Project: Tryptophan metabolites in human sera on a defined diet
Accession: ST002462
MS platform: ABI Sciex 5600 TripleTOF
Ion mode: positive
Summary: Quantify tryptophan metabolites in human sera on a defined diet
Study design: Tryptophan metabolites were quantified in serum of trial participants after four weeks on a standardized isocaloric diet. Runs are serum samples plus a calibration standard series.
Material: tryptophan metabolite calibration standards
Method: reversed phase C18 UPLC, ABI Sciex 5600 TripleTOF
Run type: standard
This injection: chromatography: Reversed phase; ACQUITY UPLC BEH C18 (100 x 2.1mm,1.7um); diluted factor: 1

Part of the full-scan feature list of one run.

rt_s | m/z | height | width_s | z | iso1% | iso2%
131 | 224.093 | 6.4e1 | 30 | - | - | -
134 | 234.118 | 2.5e2 | 16 | - | - | -
134 | 154.104 | 2.4e2 | 18 | - | - | -
134 | 220.137 | 2.3e2 | 39 | - | - | -
134 | 139.052 | 2.2e2 | 21 | - | - | -
134 | 259.922 | 1.8e2 | 14 | - | - | -
134 | 392.342 | 1.8e2 | 21 | - | - | -
134 | 118.949 | 1.7e2 | 76 | - | - | -
134 | 161.114 | 1.7e2 | 14 | - | - | -
134 | 145.064 | 1.7e2 | 78 | - | - | -
134 | 158.170 | 1.7e2 | 23 | - | - | -
134 | 157.112 | 1.5e2 | 23 | - | - | -
134 | 152.086 | 1.5e2 | 80 | - | - | -
134 | 116.981 | 1.4e2 | 14 | - | - | -
134 | 270.312 | 1.4e2 | 9 | - | - | -
134 | 183.129 | 1.4e2 | 16 | - | - | -
134 | 290.891 | 1.4e2 | 23 | - | - | -
134 | 213.911 | 1.3e2 | 14 | - | - | -
134 | 381.325 | 1.3e2 | 28 | - | - | -
134 | 165.107 | 1.2e2 | 14 | - | - | -
134 | 193.939 | 1.2e2 | 57 | - | - | -
134 | 108.054 | 1.1e2 | 83 | - | - | -
134 | 184.980 | 1.1e2 | 18 | - | - | -
134 | 197.149 | 1.0e2 | 25 | - | - | -
134 | 168.119 | 9.3e1 | 18 | - | - | -
134 | 183.950 | 8.8e1 | 30 | - | - | -
134 | 104.961 | 8.6e1 | 48 | - | - | -
134 | 105.944 | 8.0e1 | 69 | - | - | -
134 | 179.124 | 7.1e1 | 18 | - | - | -
136 | 160.979 | 1.7e2 | 44 | - | - | -
136 | 243.996 | 1.0e2 | 30 | - | - | -
136 | 74.065 | 7.2e1 | 122 | - | - | -
136 | 146.970 | 6.6e1 | 16 | - | - | -
136 | 96.670 | 6.5e1 | 32 | - | - | -
138 | 174.000 | 2.3e2 | 14 | - | - | -
138 | 147.128 | 2.2e2 | 25 | - | - | -
138 | 371.363 | 2.2e2 | 18 | - | - | -
138 | 187.979 | 2.2e2 | 7 | - | - | -
138 | 132.079 | 2.2e2 | 46 | - | - | -
138 | 144.976 | 2.1e2 | 14 | - | - | -
